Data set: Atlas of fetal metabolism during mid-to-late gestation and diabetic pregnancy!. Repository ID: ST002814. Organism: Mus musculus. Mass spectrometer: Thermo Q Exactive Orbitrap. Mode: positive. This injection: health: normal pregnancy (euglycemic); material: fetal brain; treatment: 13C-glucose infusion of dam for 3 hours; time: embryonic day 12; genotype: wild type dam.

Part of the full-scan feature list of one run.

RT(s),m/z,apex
1381,178.122,1.1e4
1381,116.107,6.9e3
1384,169.133,7.1e4
1384,190.956,4.2e4
1384,181.133,4.0e4
1384,236.200,2.4e4
1384,250.986,1.6e4
1384,162.091,1.6e4
1384,391.958,1.5e4
1384,166.122,1.0e4
1384,168.138,9.0e3
1387,220.132,1.2e5
1387,202.122,9.9e4
1387,181.169,1.8e4
1387,195.185,1.7e4
1387,139.122,1.0e4
1387,164.970,9.5e3
1387,250.190,9.1e3
1387,179.117,8.6e3
1387,147.076,8.5e3
1387,132.076,8.1e3
1391,246.241,2.1e5
1391,158.096,2.7e4
1391,226.158,2.0e4
1391,195.112,1.1e4
1391,313.319,8.6e3
1391,219.148,8.0e3
1394,218.210,7.0e4
1394,122.060,5.4e4
1394,144.080,1.5e4
1394,186.952,1.3e4
1394,285.288,6.0e3
1398,184.169,2.1e4
1398,138.066,1.8e4
1398,198.054,8.1e3
1398,147.055,6.9e3
1398,234.090,5.4e3
1401,258.278,4.3e3
1405,169.001,1.2e4
1405,300.927,4.0e3
1409,151.032,5.8e3
1409,199.096,3.4e3
1412,170.997,5.7e3
1412,183.017,4.0e3
1416,202.963,7.5e3
1416,642.599,4.5e3
1416,251.126,3.4e3
1419,214.252,2.0e4
1419,196.012,1.4e4
1419,214.983,1.3e4
1419,181.996,9.4e3
1419,298.345,6.3e3
1419,371.027,6.2e3
1419,198.007,6.1e3
1419,183.992,4.3e3
1419,213.195,4.3e3
1419,216.941,4.1e3
1419,421.319,3.9e3
1419,309.179,3.7e3
1419,285.179,3.7e3
1423,200.967,1.9e4
1423,270.314,7.1e3
1423,209.012,4.7e3
1423,181.014,4.2e3
1423,298.272,4.2e3
1423,361.210,4.2e3
1423,366.072,4.0e3
1423,254.148,3.8e3
1423,139.987,3.5e3
1427,193.001,9.0e4
1427,178.985,4.5e4
1427,242.283,2.5e4
1427,180.981,1.7e4
1427,210.027,1.3e4
1427,212.015,1.1e4
1427,216.978,5.4e3
1427,188.947,5.3e3
1427,241.143,3.7e3
1427,119.085,3.5e3
1427,229.179,3.3e3
1427,390.962,3.2e3
1430,207.017,1.2e4
1430,196.994,4.7e3
1434,212.090,4.6e4
1434,187.143,3.8e3
1434,462.144,3.6e3
1441,212.024,6.1e3
1441,361.173,3.7e3
1441,164.106,3.1e3
1445,306.298,3.9e3
1448,215.157,3.4e3
1448,155.081,3.3e3
1448,230.210,3.0e3
1452,244.262,4.3e3
1452,380.335,3.4e3
1456,295.971,5.6e3
1460,333.187,3.4e3
1460,347.194,3.3e3
1463,154.989,1.1e4
1467,170.081,3.9e3
1467,212.071,3.9e3
1467,323.168,3.5e3
1470,230.129,5.8e3
1470,298.272,3.9e3
1474,326.206,3.3e3
1477,194.153,1.2e4
1477,180.112,3.6e3
1481,242.138,3.4e3
1485,212.058,6.3e3
1485,205.143,3.6e3
1488,212.177,2.2e4
1492,258.278,6.0e3
1492,323.168,3.7e3
1495,408.366,4.4e3
1499,212.071,1.0e4
1499,285.179,4.1e3
1499,538.010,3.5e3
1499,89.071,3.5e3
1499,239.236,3.2e3
1503,212.115,1.2e4
1503,343.204,4.6e3
1503,208.107,4.1e3
1503,364.340,3.9e3
1503,161.116,3.8e3
1503,299.159,3.7e3
1503,168.101,3.6e3
1506,409.242,7.0e3
1506,324.142,5.0e3
1506,269.209,4.1e3
1506,232.190,3.9e3
1506,331.172,3.6e3
1506,331.184,3.5e3
1510,211.096,4.7e3
1510,327.076,4.5e3
1510,241.178,4.2e3
1510,422.182,3.5e3
1510,237.184,3.4e3
1517,251.126,4.8e3
1521,171.105,6.5e3
1521,140.070,4.6e3
1521,226.121,4.3e3
1521,192.137,4.3e3
1521,247.225,4.3e3
1521,205.143,4.0e3
1521,209.059,3.8e3
1524,230.247,6.2e4
1524,179.106,4.5e3
1524,119.085,4.2e3
1528,212.058,2.7e4
1528,157.133,4.5e3
1528,149.059,4.1e3
1528,148.096,3.9e3
1528,226.158,3.6e3
1531,212.011,2.3e4
1531,212.135,9.2e3
1531,171.120,7.6e3
1531,116.107,4.3e3
1531,267.170,3.8e3
1535,81.017,4.6e3
1535,167.081,4.6e3
1535,198.148,4.2e3
1535,421.319,3.9e3
1535,136.111,3.8e3
1535,224.127,3.8e3
1539,304.298,1.4e4
1542,171.103,6.2e3
1542,164.136,4.3e3
1542,294.132,4.0e3
1546,212.175,2.5e4
1546,171.171,8.9e3
1546,201.147,4.2e3
1546,253.147,4.0e3
1546,234.089,3.9e3
1550,240.134,3.9e3
1553,202.216,2.6e4
1553,170.080,4.5e3
1553,278.083,4.3e3
1553,180.112,4.2e3
1553,194.128,4.0e3
1557,212.127,3.6e4
1557,230.129,5.5e3
1557,193.143,4.6e3
1560,410.182,6.3e3
1560,138.091,5.3e3
1560,241.143,5.3e3
1560,166.143,5.1e3
1560,241.215,4.9e3
1560,161.116,4.6e3
1560,229.126,4.5e3
1560,371.027,4.5e3
1560,116.107,4.3e3
1560,143.070,4.1e3
1560,210.071,3.9e3
1560,260.148,3.9e3
1563,490.977,6.5e3
1563,155.081,4.5e3
1563,103.087,4.0e3
1563,184.096,3.8e3
1567,212.130,2.8e4
1570,228.267,8.3e3
